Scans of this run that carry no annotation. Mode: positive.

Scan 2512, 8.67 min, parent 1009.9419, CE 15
991.153 100
976.101 83
977.782 82
909.338 79
996.415 75
997.979 74
935.479 73
925.479 67
986.309 64
980.418 60

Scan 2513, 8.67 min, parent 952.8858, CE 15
948.157 100
901.115 75
946.757 73
857.826 72
129.102 64
842.271 64
841.531 58
868.055 53
890.008 48
805.104 47

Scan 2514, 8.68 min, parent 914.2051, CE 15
881.005 100
120.081 87
721.750 86
910.622 86
845.803 75
846.420 75
910.112 74
86.096 68
752.029 67
876.647 61

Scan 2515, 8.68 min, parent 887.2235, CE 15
853.219 100
129.102 95
816.411 91
809.232 82
120.080 75
817.722 69
136.075 58
768.260 55
811.310 54
867.919 53

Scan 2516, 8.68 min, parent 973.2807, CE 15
946.093 100
960.147 99
904.936 71
877.044 70
826.278 68
924.496 68
920.951 66
907.148 63
851.301 56
938.104 56

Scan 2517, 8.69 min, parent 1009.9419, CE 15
827.834 100
783.337 70
975.301 67
994.182 65
997.549 60
904.424 59
935.259 59
995.020 59
952.509 58
931.617 56

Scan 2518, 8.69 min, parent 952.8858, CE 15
951.314 100
878.599 96
952.892 87
926.655 84
812.904 58
828.331 58
723.755 52
818.871 51
873.651 49
950.783 48

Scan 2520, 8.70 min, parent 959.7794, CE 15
914.134 100
442.787 95
909.123 92
921.238 91
890.726 89
893.308 89
915.002 85
860.056 84
70.075 84
861.752 84

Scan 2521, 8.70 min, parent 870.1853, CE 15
68.944 100
136.075 97
86.096 95
129.102 95
864.812 93
810.115 92
120.081 78
777.799 78
822.661 75
846.245 73

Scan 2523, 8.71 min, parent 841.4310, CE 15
86.096 100
839.751 90
129.102 84
839.490 78
120.080 73
743.613 72
89.870 65
84.081 61
765.902 58
820.613 50

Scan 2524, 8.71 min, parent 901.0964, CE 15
883.955 100
871.648 96
890.345 89
895.748 83
879.673 83
883.259 71
889.880 70
868.435 70
753.432 70
860.571 69

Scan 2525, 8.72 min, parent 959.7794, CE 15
956.535 100
942.798 77
953.349 69
946.461 64
857.631 63
901.612 62
857.490 60
859.332 59
813.055 59
921.607 59

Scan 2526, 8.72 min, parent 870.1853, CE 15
822.016 100
816.900 91
129.103 90
863.328 83
794.933 73
779.323 73
136.076 69
810.425 66
852.079 65
819.863 65

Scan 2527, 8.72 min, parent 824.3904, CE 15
129.103 100
175.990 97
777.000 93
120.081 82
84.080 80
86.097 65
799.284 59
689.063 57
775.090 53
136.075 49

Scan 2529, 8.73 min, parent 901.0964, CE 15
817.019 100
890.598 75
870.498 61
86.096 55
810.358 54
861.135 53
876.611 49
831.468 45
784.731 45
136.075 42

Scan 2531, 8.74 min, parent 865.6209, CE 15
825.842 100
77.017 87
826.213 79
836.661 78
120.080 77
853.687 68
124.094 64
129.102 61
646.771 58
121.045 53

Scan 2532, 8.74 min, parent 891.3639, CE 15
822.829 100
869.181 89
820.305 82
120.081 72
86.097 61
887.895 59
889.332 54
129.101 53
861.318 49
861.941 48

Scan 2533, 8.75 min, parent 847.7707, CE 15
705.524 100
129.102 91
120.081 80
818.520 75
835.977 61
212.235 59
808.235 58
830.444 57
86.096 55
755.756 55

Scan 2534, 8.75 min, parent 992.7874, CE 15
985.502 100
974.810 97
981.541 77
945.991 71
936.689 70
979.622 69
830.677 57
980.579 57
838.686 55
813.446 55

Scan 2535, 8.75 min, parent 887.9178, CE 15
750.068 100
883.701 80
129.103 61
815.985 60
877.789 59
136.075 58
884.546 57
843.214 56
857.961 51
805.680 49

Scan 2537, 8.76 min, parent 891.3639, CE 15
881.075 100
888.088 94
882.828 91
129.103 91
86.096 88
863.912 87
778.170 86
717.423 85
136.075 65
612.588 62

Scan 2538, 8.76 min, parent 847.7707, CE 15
746.562 100
775.897 93
818.816 82
791.587 69
136.075 60
86.097 58
712.599 58
829.426 53
233.289 52
840.190 51

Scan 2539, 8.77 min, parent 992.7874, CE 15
922.367 100
882.040 98
960.040 96
225.870 67
808.997 67
988.045 65
866.231 62
852.193 62
991.286 61
976.883 58

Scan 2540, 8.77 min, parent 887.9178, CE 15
801.772 100
828.224 98
809.080 95
758.538 93
793.301 91
129.101 84
836.019 84
736.628 82
861.181 82
848.015 80

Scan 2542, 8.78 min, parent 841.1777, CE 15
275.931 100
135.993 91
164.861 91
826.860 84
757.175 84
171.995 83
95.123 80
56.942 74
132.855 72
129.102 71

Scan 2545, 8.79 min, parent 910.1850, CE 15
884.255 100
723.086 82
904.976 77
766.010 65
879.227 56
120.081 56
723.358 52
904.358 52
848.915 50
782.724 49

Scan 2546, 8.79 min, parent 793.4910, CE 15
717.930 100
120.080 99
129.102 92
717.429 92
783.654 73
738.688 69
136.075 68
763.649 63
84.081 63
721.104 61

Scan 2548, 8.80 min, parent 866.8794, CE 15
844.843 100
120.081 70
853.820 64
784.927 51
743.212 47
851.623 45
129.101 45
786.896 43
834.465 41
836.230 40

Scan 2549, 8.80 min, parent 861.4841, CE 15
802.839 100
86.097 100
791.493 97
821.827 90
70.065 68
828.577 68
786.609 62
859.778 62
120.080 61
827.405 58

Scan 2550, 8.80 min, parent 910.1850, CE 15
120.080 100
878.794 95
777.999 53
896.622 46
880.959 45
767.351 45
772.408 44
887.865 42
799.197 40
900.810 39

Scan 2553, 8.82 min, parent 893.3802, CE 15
72.976 100
177.789 99
884.096 92
72.981 91
884.788 91
736.491 84
171.113 81
825.824 75
131.892 75
129.102 74

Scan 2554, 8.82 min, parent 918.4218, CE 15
816.825 100
887.333 100
915.226 72
877.631 70
787.408 68
838.834 63
120.081 58
904.813 57
909.157 56
913.603 56

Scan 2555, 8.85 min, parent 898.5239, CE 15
895.752 100
896.822 81
826.425 78
821.603 76
120.080 76
884.530 70
859.225 66
894.846 60
893.350 58
895.689 58

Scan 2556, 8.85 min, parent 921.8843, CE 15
889.488 100
915.961 83
918.609 79
807.718 79
918.158 78
729.945 74
850.347 74
882.868 71
819.761 63
801.684 60

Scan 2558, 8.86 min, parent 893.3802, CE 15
734.796 100
891.654 82
890.727 69
888.954 68
794.644 62
120.080 50
84.081 50
129.102 47
739.012 47
136.075 46

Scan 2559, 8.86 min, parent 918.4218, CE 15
890.784 100
899.711 85
859.671 73
120.081 73
129.102 54
827.164 54
853.462 49
892.696 49
891.202 46
86.096 46

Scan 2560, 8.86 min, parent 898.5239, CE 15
888.015 100
867.333 99
129.102 94
890.580 90
895.840 73
86.097 63
790.031 62
851.146 61
850.245 57
120.081 51

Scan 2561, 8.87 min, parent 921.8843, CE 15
798.759 100
857.285 93
912.820 93
129.102 88
901.227 86
855.876 70
781.771 68
915.799 65
857.422 59
637.989 58

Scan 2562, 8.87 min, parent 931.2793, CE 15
924.298 100
931.280 85
913.935 79
923.852 72
893.453 62
129.102 60
86.096 60
927.078 58
889.623 56
905.224 56

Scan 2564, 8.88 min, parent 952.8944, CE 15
881.705 100
919.344 93
53.069 84
878.485 82
936.068 81
71.951 81
849.461 78
86.105 77
907.226 76
869.001 75

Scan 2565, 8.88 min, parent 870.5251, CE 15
867.437 100
841.620 86
129.102 78
835.199 67
836.756 67
849.433 61
794.705 58
820.483 58
803.670 57
807.871 55

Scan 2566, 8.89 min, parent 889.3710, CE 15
772.918 100
843.741 86
874.516 80
129.101 71
120.081 69
86.096 66
136.074 63
886.826 58
850.384 58
886.666 56

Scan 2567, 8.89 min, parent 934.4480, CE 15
189.141 100
845.789 83
884.054 82
888.753 82
891.006 81
909.476 80
924.023 76
932.487 75
924.477 73
793.394 71

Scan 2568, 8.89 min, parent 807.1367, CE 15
86.096 100
786.117 93
70.066 90
792.674 89
774.244 87
120.081 78
799.574 78
774.712 75
804.592 68
129.104 66

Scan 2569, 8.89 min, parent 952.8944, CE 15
884.931 100
914.649 67
84.081 57
129.102 56
930.844 56
810.398 55
933.414 53
871.187 49
936.723 48
951.088 47

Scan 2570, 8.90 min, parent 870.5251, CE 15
723.280 100
792.186 77
129.101 73
772.660 69
774.886 57
868.988 56
859.697 54
716.796 53
796.333 50
868.773 49

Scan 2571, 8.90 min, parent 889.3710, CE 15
858.746 100
271.991 98
868.972 91
882.402 72
129.102 68
872.180 65
769.258 65
689.909 59
835.128 59
120.081 58

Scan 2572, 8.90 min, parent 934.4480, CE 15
864.238 100
736.085 76
932.340 64
917.752 61
837.237 55
925.212 55
784.480 54
86.097 51
120.080 49
873.859 48

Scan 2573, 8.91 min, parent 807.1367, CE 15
323.161 100
129.101 91
690.637 70
599.299 62
120.080 58
136.076 58
734.583 57
771.962 56
745.111 53
794.588 53

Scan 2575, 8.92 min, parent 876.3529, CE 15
106.145 100
851.565 89
784.154 86
768.992 85
866.779 84
71.053 83
86.965 83
796.872 80
809.035 79
851.247 74

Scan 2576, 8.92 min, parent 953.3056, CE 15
953.294 100
941.601 78
940.059 59
878.572 45
86.097 43
949.395 42
120.081 41
950.832 40
874.153 39
884.914 39

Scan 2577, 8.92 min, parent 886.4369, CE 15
883.786 100
816.282 83
809.412 66
120.080 59
136.076 59
768.079 59
70.065 57
883.085 57
822.018 56
86.097 53

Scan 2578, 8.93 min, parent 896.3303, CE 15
798.703 100
835.244 87
885.898 78
786.737 70
854.575 68
892.191 68
885.812 61
892.287 59
894.816 58
893.470 55

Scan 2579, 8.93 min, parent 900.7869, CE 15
879.266 100
887.011 90
887.801 83
860.258 72
129.102 70
805.318 56
136.075 56
856.727 55
841.090 54
814.456 48

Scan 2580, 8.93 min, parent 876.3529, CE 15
838.420 100
711.141 88
676.986 80
758.457 73
692.865 68
867.256 60
721.467 56
846.939 56
120.080 56
856.699 55

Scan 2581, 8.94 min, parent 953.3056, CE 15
766.691 100
927.862 93
817.500 83
953.298 79
951.300 73
866.519 65
129.101 62
907.558 61
919.402 60
810.728 60

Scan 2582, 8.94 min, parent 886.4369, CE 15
866.307 100
880.628 98
855.015 88
120.081 82
877.570 80
815.717 79
884.637 77
869.217 76
136.076 73
857.440 72

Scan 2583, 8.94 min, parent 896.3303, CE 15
881.441 100
857.559 79
129.103 79
835.631 77
820.863 75
890.659 74
812.575 73
120.081 70
86.097 68
834.463 68

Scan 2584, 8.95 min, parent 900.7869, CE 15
886.938 100
835.240 92
867.899 88
809.740 81
899.009 80
120.081 77
867.996 74
866.784 73
821.946 72
851.373 72

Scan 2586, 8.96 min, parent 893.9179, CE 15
786.495 100
65.055 78
862.841 71
772.425 70
857.281 70
85.986 69
119.092 68
59.959 66
205.891 64
226.947 62

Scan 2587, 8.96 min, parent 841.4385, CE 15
833.662 100
86.096 88
806.083 77
824.496 74
120.080 72
803.481 67
768.566 63
129.102 63
714.186 60
84.081 60

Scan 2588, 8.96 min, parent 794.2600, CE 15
748.236 100
120.082 84
764.554 80
770.929 66
129.102 59
717.424 57
86.096 56
84.081 54
136.075 50
677.127 50

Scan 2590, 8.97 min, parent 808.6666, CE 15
129.102 100
120.081 97
715.997 75
201.220 73
216.196 65
70.065 55
136.075 54
84.081 51
799.538 47
762.790 47

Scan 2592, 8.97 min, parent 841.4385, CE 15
129.102 100
827.532 84
755.342 73
120.080 71
767.944 66
84.080 65
708.761 60
86.097 57
755.836 54
753.252 53

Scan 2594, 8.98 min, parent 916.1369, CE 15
814.157 100
891.757 97
897.132 86
136.998 80
906.535 78
86.096 78
912.081 73
896.939 64
910.694 64
900.898 63

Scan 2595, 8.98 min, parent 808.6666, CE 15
86.097 100
806.511 94
783.978 87
779.963 77
776.372 74
766.958 73
804.898 69
756.154 68
791.689 66
793.811 65

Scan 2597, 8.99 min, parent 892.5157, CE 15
865.105 100
129.102 78
85.001 74
860.088 67
200.828 67
119.070 66
766.871 66
244.976 60
785.554 58
83.996 54

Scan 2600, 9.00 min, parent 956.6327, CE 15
954.435 100
904.555 70
943.575 69
850.889 54
952.612 45
909.220 45
786.646 38
814.114 36
928.389 36
771.989 36

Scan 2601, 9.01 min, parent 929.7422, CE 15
917.184 100
872.705 70
915.619 49
926.085 44
852.086 42
866.766 41
794.450 38
881.849 38
928.218 38
707.056 36

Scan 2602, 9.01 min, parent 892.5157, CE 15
782.431 100
86.097 89
853.916 86
129.102 83
840.187 78
717.435 67
874.873 62
84.081 60
887.989 57
756.595 54

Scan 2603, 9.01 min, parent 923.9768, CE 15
798.421 100
893.414 78
891.434 64
899.989 60
868.669 59
869.427 58
915.811 57
853.313 55
915.649 55
737.686 54

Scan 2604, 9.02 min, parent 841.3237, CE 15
86.095 100
129.102 99
120.080 81
820.424 61
796.458 56
839.626 54
759.113 51
807.492 50
717.929 50
187.144 49

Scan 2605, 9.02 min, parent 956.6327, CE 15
921.618 100
857.011 86
219.961 86
872.323 67
699.560 54
948.932 53
129.102 51
923.382 50
838.794 47
797.858 45

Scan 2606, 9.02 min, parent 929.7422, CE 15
907.148 100
906.179 76
909.854 73
880.481 70
912.876 67
822.612 67
905.482 59
820.982 59
920.300 58
847.704 55

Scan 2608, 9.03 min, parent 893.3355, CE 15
769.709 100
874.454 95
888.708 94
62.943 85
890.322 84
71.923 82
816.008 76
779.780 75
785.062 73
141.844 62

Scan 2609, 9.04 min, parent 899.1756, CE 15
866.215 100
805.413 93
120.080 91
874.732 89
891.662 83
892.668 82
878.788 75
823.250 74
866.697 74
766.604 73

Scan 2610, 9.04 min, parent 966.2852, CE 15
936.373 100
959.034 91
905.183 83
920.692 68
868.017 61
933.622 61
797.782 61
898.225 59
762.170 59
835.574 58

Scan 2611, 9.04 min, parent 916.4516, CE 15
893.473 100
916.439 97
810.337 89
902.254 88
129.103 78
758.638 75
897.070 69
914.843 64
864.785 60
873.733 57

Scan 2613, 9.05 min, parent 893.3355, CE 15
86.096 100
849.438 87
813.422 87
881.615 82
870.255 70
841.266 67
862.798 65
120.081 65
879.705 64
859.333 59

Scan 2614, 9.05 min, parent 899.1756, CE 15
890.064 100
750.113 90
873.698 85
755.600 79
899.163 74
640.336 73
889.839 71
695.655 70
887.922 69
895.831 65

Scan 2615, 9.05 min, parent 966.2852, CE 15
960.646 100
957.176 82
787.231 81
798.371 77
890.448 71
954.691 71
878.161 70
882.854 66
811.363 66
744.381 64

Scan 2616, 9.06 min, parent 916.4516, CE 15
807.675 100
877.121 64
760.336 63
868.898 57
901.409 51
908.387 50
136.074 48
856.465 45
844.353 43
787.622 42

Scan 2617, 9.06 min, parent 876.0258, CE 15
861.936 100
776.341 82
869.037 74
853.977 58
823.018 54
809.835 52
862.651 52
852.266 51
86.096 50
697.293 48

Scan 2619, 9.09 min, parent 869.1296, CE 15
51.895 100
772.454 94
63.034 92
54.939 79
824.826 71
107.966 70
850.668 62
180.965 61
55.937 61
830.075 61

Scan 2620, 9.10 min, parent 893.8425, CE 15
828.053 100
804.668 58
839.388 53
798.707 52
842.176 46
120.080 45
854.156 44
136.075 41
882.083 40
855.245 39

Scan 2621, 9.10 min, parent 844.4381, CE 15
770.366 100
768.795 93
825.249 78
838.349 75
86.097 70
84.081 67
823.525 62
818.712 61
766.797 58
136.076 57

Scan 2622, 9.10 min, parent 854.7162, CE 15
836.110 100
846.234 99
732.792 62
785.922 53
120.080 50
796.177 47
748.246 46
722.376 45
627.094 45
680.060 44

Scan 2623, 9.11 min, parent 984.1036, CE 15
955.338 100
935.048 74
975.950 70
932.898 70
821.068 60
888.085 60
970.038 56
970.076 56
978.327 48
929.938 48

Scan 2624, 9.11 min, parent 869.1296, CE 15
822.453 100
866.627 98
758.697 90
86.096 82
791.015 69
850.493 56
750.474 54
844.328 52
809.249 49
758.940 48

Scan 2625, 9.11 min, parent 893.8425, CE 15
846.849 100
885.343 74
86.096 56
856.658 56
822.381 55
824.488 54
129.102 51
774.953 51
837.201 48
879.401 47

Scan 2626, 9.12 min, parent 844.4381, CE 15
844.449 100
836.023 89
804.718 85
782.259 74
120.081 66
84.081 65
727.579 60
807.679 57
826.149 57
86.096 56

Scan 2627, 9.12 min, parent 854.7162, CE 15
824.936 100
806.581 90
780.753 87
120.080 86
690.122 82
834.751 76
825.439 73
129.102 73
838.407 66
743.351 58

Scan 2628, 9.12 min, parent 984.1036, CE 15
780.163 100
918.004 93
945.021 85
919.312 68
957.310 65
798.128 65
824.310 64
930.570 61
924.416 59
803.300 56

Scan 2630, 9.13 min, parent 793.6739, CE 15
763.861 100
759.004 100
101.876 97
56.981 92
763.373 85
73.899 72
54.029 71
738.177 69
62.888 68
129.101 62

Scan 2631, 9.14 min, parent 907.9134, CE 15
806.072 100
831.404 95
86.096 94
898.700 88
865.130 85
711.531 73
811.143 72
847.845 62
756.620 62
788.922 62

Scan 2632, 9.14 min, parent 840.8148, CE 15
129.102 100
86.096 85
120.082 85
794.262 80
757.089 77
825.697 74
783.460 60
769.025 58
835.000 55
839.166 54

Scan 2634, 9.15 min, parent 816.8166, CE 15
752.665 100
763.906 81
120.081 79
110.070 76
86.095 74
748.020 70
779.199 70
772.154 69
740.266 64
796.804 63

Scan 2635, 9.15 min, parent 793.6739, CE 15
129.101 100
717.431 70
120.079 67
785.104 64
110.070 55
84.080 53
717.925 50
790.415 47
699.713 47
791.959 47

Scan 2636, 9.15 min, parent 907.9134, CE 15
887.680 100
856.518 99
788.157 63
825.636 63
893.708 60
860.667 58
901.083 58
789.878 57
129.103 54
706.596 51

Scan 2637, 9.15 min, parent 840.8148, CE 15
129.102 100
70.065 72
120.080 69
86.096 69
790.324 63
775.653 52
794.871 52
826.250 51
792.710 49
136.077 49

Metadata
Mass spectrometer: Waters SYNAPT G2-S
